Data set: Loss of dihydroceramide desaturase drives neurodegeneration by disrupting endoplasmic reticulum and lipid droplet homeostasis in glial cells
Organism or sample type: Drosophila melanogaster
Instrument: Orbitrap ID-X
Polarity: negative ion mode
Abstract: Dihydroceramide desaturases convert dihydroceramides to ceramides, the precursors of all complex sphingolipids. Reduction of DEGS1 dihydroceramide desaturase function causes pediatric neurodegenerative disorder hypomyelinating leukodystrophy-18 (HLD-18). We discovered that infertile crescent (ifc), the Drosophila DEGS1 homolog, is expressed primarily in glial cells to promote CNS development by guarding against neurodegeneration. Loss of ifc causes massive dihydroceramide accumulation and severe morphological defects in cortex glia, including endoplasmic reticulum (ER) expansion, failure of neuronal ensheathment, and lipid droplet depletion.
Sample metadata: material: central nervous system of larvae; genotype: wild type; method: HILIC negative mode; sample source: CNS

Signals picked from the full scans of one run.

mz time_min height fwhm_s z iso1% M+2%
125.036 8.15 5.0e3 15 - - -
127.051 8.15 3.4e3 19 - - -
115.051 8.15 2.8e3 21 - - -
304.945 8.15 2.7e3 15 - - -
156.041 8.15 2.6e3 13 - - -
154.942 8.15 2.3e3 50 - - -
155.036 8.15 2.0e3 27 - - -
132.030 8.15 1.9e3 10 - - -
402.011 8.18 5.7e3 10 - - -
160.025 8.18 4.9e3 13 - - -
181.052 8.18 4.2e3 115 - - -
111.056 8.18 3.3e3 11 - - -
139.051 8.18 2.8e3 31 - - -
153.030 8.18 2.7e3 21 - - -
107.050 8.18 2.6e3 27 - - -
127.015 8.18 2.4e3 13 - - -
217.021 8.18 2.3e3 11 - - -
105.019 8.18 2.2e3 11 - - -
182.036 8.18 2.0e3 67 - - -
146.046 8.18 2.0e3 50 - - -
117.046 8.18 1.9e3 17 - - -
176.046 8.18 1.9e3 8 - - -
73.029 8.18 1.9e3 11 - - -
94.993 8.18 1.8e3 13 - - -
255.229 8.21 1.1e4 13 - - -
99.019 8.21 9.1e3 54 - - -
157.123 8.21 5.7e3 54 - - -
136.051 8.21 4.8e3 36 - - -
141.030 8.21 4.7e3 17 - - -
96.009 8.21 4.2e3 42 - - -
166.973 8.21 3.5e3 17 - - -
120.057 8.21 3.3e3 15 - - -
112.040 8.21 3.0e3 34 - - -
130.931 8.21 2.8e3 25 - - -
165.030 8.21 2.8e3 132 - - -
269.213 8.21 2.6e3 109 - - -
94.030 8.21 2.4e3 11 - - -
178.048 8.21 2.3e3 301 - - -
167.036 8.21 2.2e3 105 - - -
327.309 8.21 2.2e3 59 - - -
187.097 8.21 2.0e3 29 - - -
157.087 8.21 2.0e3 25 - - -
131.091 8.21 1.9e3 167 - - -
131.035 8.21 1.9e3 92 - - -
161.047 8.21 1.9e3 27 - - -
90.010 8.24 1.7e4 50 - - -
157.052 8.24 1.1e4 11 - - -
235.954 8.24 4.7e3 50 - - -
76.970 8.24 4.7e3 15 - - -
171.067 8.24 4.6e3 90 - - -
106.041 8.24 4.4e3 34 - - -
133.041 8.24 3.9e3 8 - - -
154.947 8.24 3.8e3 11 - - -
124.040 8.24 3.7e3 13 - - -
154.026 8.24 3.5e3 15 - - -
108.020 8.24 3.5e3 29 - - -
156.041 8.24 2.2e3 23 - - -
129.030 8.24 2.1e3 13 - - -
154.062 8.24 2.0e3 48 - - -
125.900 8.28 5.1e3 36 - - -
112.004 8.28 3.5e3 21 - - -
117.929 8.28 2.5e3 15 - - -
173.047 8.28 2.3e3 29 - - -
143.108 8.28 2.3e3 21 - - -
94.993 8.28 2.2e3 8 - - -
611.146 8.28 2.1e3 8 - - -
104.035 8.28 2.1e3 19 - - -
110.036 8.28 2.0e3 15 - - -
145.052 8.28 1.9e3 29 - - -
78.959 8.31 2.5e4 33 - - -
162.982 8.31 3.1e3 19 - - -
122.036 8.31 3.0e3 36 - - -
94.030 8.31 2.8e3 42 - - -
244.953 8.31 2.6e3 13 - - -
123.056 8.31 2.6e3 13 - - -
228.950 8.31 2.5e3 21 - - -
217.022 8.31 2.4e3 10 - - -
133.052 8.31 2.1e3 67 - - -
170.036 8.31 1.9e3 61 - - -
164.046 8.31 1.8e3 27 - - -
103.999 8.31 1.8e3 13 - - -
74.991 8.34 2.5e3 57 - - -
127.051 8.34 2.2e3 8 - - -
180.952 8.34 2.0e3 50 - - -
115.076 8.34 2.0e3 23 - - -
102.020 8.37 5.3e3 36 - - -
166.957 8.37 3.6e3 21 - - -
380.016 8.37 2.5e3 13 - - -
154.942 8.37 1.9e3 17 - - -
194.906 8.40 1.7e4 33 - - -
97.040 8.40 6.0e3 10 - - -
117.929 8.40 5.1e3 13 - - -
136.051 8.40 4.1e3 11 - - -
130.931 8.40 2.9e3 32 - - -
103.015 8.40 2.6e3 31 - - -
158.944 8.40 2.4e3 53 - - -
146.966 8.40 1.9e3 15 - - -
72.993 8.40 1.9e3 27 - - -
157.052 8.44 1.5e4 11 - - -
112.052 8.44 7.9e3 310 - - -
144.975 8.44 7.2e3 92 - - -
103.040 8.44 6.4e3 305 - - -
154.947 8.44 6.1e3 11 - - -
88.004 8.44 5.3e3 109 - - -
118.041 8.44 4.4e3 99 - - -
164.072 8.44 3.9e3 76 - - -
129.019 8.44 3.8e3 13 - - -
111.056 8.44 3.7e3 11 - - -
85.029 8.44 3.5e3 19 - - -
196.939 8.44 3.4e3 19 - - -
105.046 8.44 3.3e3 48 - - -
144.020 8.44 3.2e3 52 - - -
81.046 8.44 3.1e3 69 - - -
86.025 8.44 2.7e3 11 - - -
171.139 8.44 2.4e3 65 - - -
127.015 8.44 2.3e3 36 - - -
111.008 8.44 2.2e3 11 - - -
195.906 8.44 2.2e3 31 - - -
124.051 8.44 1.8e3 55 - - -
89.024 8.47 2.2e4 59 - - -
178.051 8.47 1.8e4 287 - - -
68.014 8.47 1.6e4 350 - - -
141.021 8.47 1.4e4 159 - - -
116.072 8.47 1.3e4 308 - - -
148.040 8.47 1.0e4 323 - - -
95.980 8.47 9.6e3 191 - - -
80.965 8.47 9.5e3 303 - - -
159.031 8.47 9.3e3 42 - - -
101.024 8.47 9.1e3 308 - - -
95.025 8.47 8.8e3 316 - - -
172.958 8.47 8.0e3 40 - - -
96.977 8.47 6.7e3 71 - - -
76.970 8.47 6.5e3 30 - - -
102.056 8.47 6.4e3 99 - - -
96.009 8.47 6.0e3 79 - - -
125.036 8.47 5.8e3 17 - - -
133.041 8.47 5.4e3 21 - - -
162.031 8.47 5.3e3 27 - - -
142.051 8.47 5.2e3 36 - - -
130.051 8.47 5.2e3 29 - - -
137.035 8.47 5.1e3 29 - - -
141.030 8.47 5.1e3 15 - - -
109.041 8.47 4.9e3 23 - - -
75.009 8.47 4.6e3 163 - - -
148.051 8.47 4.6e3 11 - - -
120.057 8.47 4.4e3 15 - - -
124.040 8.47 4.1e3 17 - - -
171.103 8.47 3.9e3 59 - - -
107.934 8.47 3.9e3 21 - - -
142.041 8.47 3.8e3 29 - - -
87.045 8.47 3.6e3 15 - - -
144.057 8.47 3.6e3 48 - - -
155.046 8.47 3.5e3 13 - - -
136.040 8.47 3.4e3 65 - - -
123.056 8.47 3.2e3 36 - - -
153.030 8.47 3.2e3 19 - - -
175.024 8.47 3.1e3 8 - - -
143.035 8.47 3.0e3 77 - - -
129.056 8.47 2.9e3 11 - - -
151.051 8.47 2.9e3 13 - - -
199.170 8.47 2.8e3 82 - - -
150.056 8.47 2.7e3 63 - - -
122.025 8.47 2.6e3 15 - - -
118.951 8.47 2.6e3 42 - - -
85.004 8.47 2.5e3 48 - - -
115.051 8.47 2.5e3 17 - - -
129.030 8.47 2.4e3 13 - - -
224.916 8.47 2.4e3 27 - - -
146.966 8.47 2.3e3 11 - - -
135.056 8.47 2.3e3 53 - - -
146.025 8.47 2.3e3 71 - - -
156.057 8.47 2.3e3 23 - - -
94.993 8.47 2.2e3 27 - - -
143.915 8.47 2.2e3 19 - - -
184.052 8.47 2.1e3 92 - - -
73.029 8.47 2.0e3 27 - - -
239.140 8.47 2.0e3 107 - - -
216.928 8.47 1.9e3 31 - - -
144.030 8.47 1.9e3 57 - - -
182.047 8.47 1.9e3 32 - - -
174.041 8.47 1.9e3 11 - - -
160.949 8.47 1.8e3 31 - - -
108.045 8.47 1.8e3 8 - - -
161.046 8.47 1.8e3 19 - - -
99.926 8.50 9.3e3 29 - - -
138.031 8.50 7.3e3 71 - - -
172.063 8.50 5.7e3 50 - - -
116.934 8.50 3.6e3 38 - - -
115.040 8.50 3.2e3 88 - - -
176.046 8.50 2.5e3 17 - - -
122.967 8.50 2.2e3 50 - - -
113.024 8.50 1.9e3 25 - - -
145.051 8.50 1.8e3 48 - - -
168.050 8.50 1.8e3 53 - - -
112.984 8.53 6.6e3 46 - - -
154.947 8.53 5.3e3 10 - - -
191.017 8.53 5.1e3 23 - - -
117.019 8.53 4.7e3 17 - - -
604.071 8.53 3.0e3 8 - - -
131.035 8.53 2.2e3 29 - - -
162.960 8.53 1.9e3 29 - - -
136.077 8.53 1.9e3 15 - - -
157.123 8.56 4.7e3 8 - - -
744.084 8.56 4.2e3 8 - - -
238.870 8.56 2.9e3 21 - - -
371.538 8.56 2.6e3 10 - - -
159.894 8.56 2.5e3 15 - - -
111.009 8.56 2.4e3 19 - - -
189.040 8.56 2.4e3 13 - - -
143.108 8.56 2.4e3 32 - - -
160.892 8.56 2.3e3 15 - - -
157.087 8.56 1.9e3 44 - - -
183.067 8.56 1.9e3 57 - - -
129.038 8.56 1.8e3 11 - - -
157.052 8.59 1.4e4 13 1 9 6
442.018 8.59 7.0e3 10 - - -
166.957 8.59 5.3e3 21 - - -
162.893 8.59 4.1e3 17 - - -
240.871 8.59 3.8e3 19 - - -
111.056 8.59 3.5e3 15 - - -
162.982 8.59 3.5e3 17 - - -
237.871 8.59 2.9e3 19 - - -
169.098 8.59 2.6e3 82 - - -
110.036 8.59 2.6e3 25 - - -
158.082 8.59 2.3e3 25 - - -
187.097 8.59 2.3e3 96 - - -
156.895 8.59 1.9e3 31 - - -
236.871 8.59 1.8e3 10 - - -
196.063 8.59 1.8e3 46 - - -
111.020 8.63 5.8e3 193 - - -
130.041 8.63 5.8e3 211 - - -
155.046 8.63 4.1e3 23 - - -
113.034 8.63 3.4e3 111 - - -
112.004 8.63 2.8e3 10 - - -
234.872 8.63 2.6e3 23 - - -
156.041 8.63 2.3e3 19 - - -
129.056 8.66 3.0e3 31 - - -
188.939 8.66 2.7e3 34 - - -
297.244 8.66 2.4e3 162 - - -
74.994 8.66 2.3e3 29 - - -
101.061 8.66 2.1e3 27 - - -
255.229 8.69 1.1e4 11 - - -
74.024 8.69 6.9e3 113 - - -
102.020 8.69 5.4e3 36 - - -
162.031 8.69 4.9e3 27 - - -
141.030 8.69 4.4e3 13 - - -
125.035 8.69 4.3e3 13 - - -
120.057 8.69 4.2e3 38 - - -
127.051 8.69 3.2e3 11 - - -
112.040 8.69 3.1e3 15 - - -
136.040 8.69 3.0e3 21 - - -
93.035 8.69 2.8e3 23 - - -
122.036 8.69 2.7e3 19 - - -
132.030 8.69 2.0e3 13 - - -
134.047 8.72 1.2e4 9 - - -
107.025 8.72 5.7e3 217 - - -
116.025 8.72 5.7e3 113 - - -
137.035 8.72 5.1e3 19 - - -
136.051 8.72 5.0e3 77 - - -
130.051 8.72 4.3e3 9 - - -
110.025 8.72 2.9e3 27 - - -
143.036 8.72 2.4e3 59 - - -
103.999 8.72 1.8e3 17 - - -
91.029 8.75 5.4e3 96 - - -
100.040 8.75 4.2e3 59 - - -
98.967 8.75 2.5e3 21 - - -
176.046 8.75 2.3e3 9 - - -
134.036 8.75 2.2e3 36 - - -
117.019 8.78 4.8e3 75 - - -
133.014 8.78 4.7e3 25 - - -
111.056 8.78 3.2e3 8 - - -
87.045 8.78 3.2e3 25 - - -
153.030 8.78 3.0e3 23 - - -
129.030 8.78 2.7e3 25 - - -
158.047 8.78 2.2e3 53 - - -
151.051 8.78 2.1e3 29 - - -
316.897 8.78 2.1e3 38 - - -
135.020 8.78 2.1e3 52 - - -
132.030 8.78 2.0e3 11 - - -
293.176 8.82 7.8e3 128 - - -
121.029 8.82 7.4e3 315 - - -
125.900 8.82 5.5e3 17 - - -
147.030 8.82 4.8e3 21 - - -
294.916 8.82 3.1e3 48 - - -
112.004 8.82 3.1e3 19 - - -
162.982 8.82 2.7e3 8 - - -
132.057 8.82 2.7e3 29 - - -
162.067 8.82 2.6e3 52 - - -
162.893 8.82 2.1e3 9 - - -
129.038 8.82 2.1e3 15 - - -
277.129 8.82 2.1e3 65 - - -
113.024 8.82 2.0e3 8 - - -
157.052 8.85 1.2e4 15 - - -
85.029 8.85 3.4e3 17 - - -
139.051 8.85 3.2e3 31 - - -
82.041 8.85 2.3e3 27 - - -
116.959 8.85 1.8e3 44 - - -
174.954 8.88 2.5e4 17 - - -
127.051 8.88 3.2e3 21 - - -
150.056 8.88 2.3e3 33 - - -
134.036 8.88 1.8e3 10 - - -
134.047 8.91 1.2e4 15 - - -
142.051 8.91 5.6e3 29 - - -
118.041 8.91 4.0e3 17 - - -
171.067 8.91 3.9e3 40 - - -
160.025 8.91 3.6e3 19 - - -
86.025 8.91 2.8e3 34 - - -
107.050 8.91 2.3e3 27 - - -
98.025 8.94 2.3e4 13 - - -
89.024 8.94 1.9e4 281 - - -
105.936 8.94 1.1e4 303 - - -
159.031 8.94 5.3e3 31 - - -
88.004 8.94 4.5e3 19 - - -
107.934 8.94 4.2e3 8 - - -
108.020 8.94 3.5e3 19 - - -
116.934 8.94 3.0e3 17 - - -
160.015 8.94 2.1e3 107 - - -
113.024 8.94 1.9e3 25 - - -
174.953 8.98 5.2e3 19 - - -
111.056 8.98 3.4e3 11 - - -
93.035 8.98 3.0e3 19 - - -
111.009 8.98 2.9e3 21 - - -
194.868 8.98 2.1e3 52 - - -
99.045 8.98 2.0e3 13 - - -
157.052 9.01 1.2e4 10 - - -
89.044 9.01 1.9e3 15 - - -
168.991 9.04 6.8e3 13 - - -
360.970 9.04 4.1e3 15 - - -
148.051 9.04 3.6e3 17 - - -
173.495 9.04 3.3e3 27 - - -
108.020 9.04 3.2e3 10 - - -
122.025 9.04 2.6e3 13 - - -
536.936 9.04 2.5e3 13 - - -
143.108 9.04 2.3e3 50 - - -
115.051 9.04 2.3e3 11 - - -
127.015 9.04 2.1e3 13 - - -
103.999 9.04 1.8e3 35 - - -
98.025 9.07 2.4e4 11 1 5 -
194.906 9.07 9.8e3 48 - - -
338.982 9.07 5.3e3 10 - - -
514.954 9.07 5.2e3 15 - - -
156.943 9.07 5.2e3 34 - - -
106.041 9.07 4.6e3 44 - - -
107.934 9.07 4.3e3 17 - - -
162.031 9.07 2.6e3 23 - - -
570.849 9.07 2.2e3 19 - - -
87.003 9.07 2.2e3 23 - - -
157.087 9.07 2.0e3 23 - - -
78.959 9.10 8.7e3 15 - - -
184.986 9.10 7.5e3 17 - - -
128.034 9.10 5.8e3 8 - - -
137.035 9.10 4.0e3 31 - - -
171.103 9.10 3.7e3 65 - - -
129.056 9.10 3.4e3 21 - - -
170.997 9.10 2.9e3 35 - - -
73.029 9.10 1.8e3 25 - - -
76.970 9.14 4.1e3 54 - - -
172.063 9.14 3.8e3 52 - - -
94.030 9.14 3.4e3 33 - - -
123.020 9.14 1.9e3 55 - - -
99.926 9.17 5.6e3 19 - - -
154.026 9.17 3.2e3 40 - - -
74.994 9.17 3.1e3 27 - - -
127.051 9.17 3.1e3 35 - - -
143.036 9.17 2.1e3 17 - - -
134.047 9.20 1.1e4 21 - - -
125.900 9.20 5.6e3 27 - - -
136.040 9.20 2.8e3 23 - - -
111.009 9.20 2.3e3 27 - - -
368.999 9.20 2.0e3 8 - - -
158.082 9.20 2.0e3 33 - - -
146.025 9.20 1.8e3 10 - - -
127.897 9.20 1.8e3 15 - - -
157.123 9.23 5.2e3 33 - - -
88.004 9.23 4.9e3 50 - - -
135.945 9.23 4.0e3 15 - - -
110.025 9.23 3.5e3 13 - - -
112.040 9.23 3.4e3 38 - - -
123.056 9.23 3.0e3 46 - - -
103.015 9.23 2.6e3 31 - - -
115.051 9.23 2.5e3 19 - - -
196.867 9.23 2.2e3 12 - - -
117.046 9.23 2.0e3 25 - - -
129.039 9.23 2.0e3 69 - - -
158.036 9.26 3.1e3 40 - - -
116.934 9.26 2.8e3 10 - - -
167.036 9.26 2.0e3 52 - - -
134.036 9.26 1.8e3 23 - - -
120.057 9.30 2.9e3 29 - - -
112.937 9.30 2.9e3 10 - - -
155.046 9.30 2.8e3 13 - - -
143.071 9.30 2.1e3 75 - - -
102.056 9.33 5.1e3 21 - - -
138.031 9.33 4.7e3 52 - - -
102.020 9.33 4.2e3 19 - - -
272.934 9.33 4.1e3 77 - - -
148.051 9.33 3.4e3 21 - - -
87.045 9.33 3.0e3 35 - - -
394.872 9.33 2.5e3 58 - - -
154.942 9.33 2.5e3 54 - - -
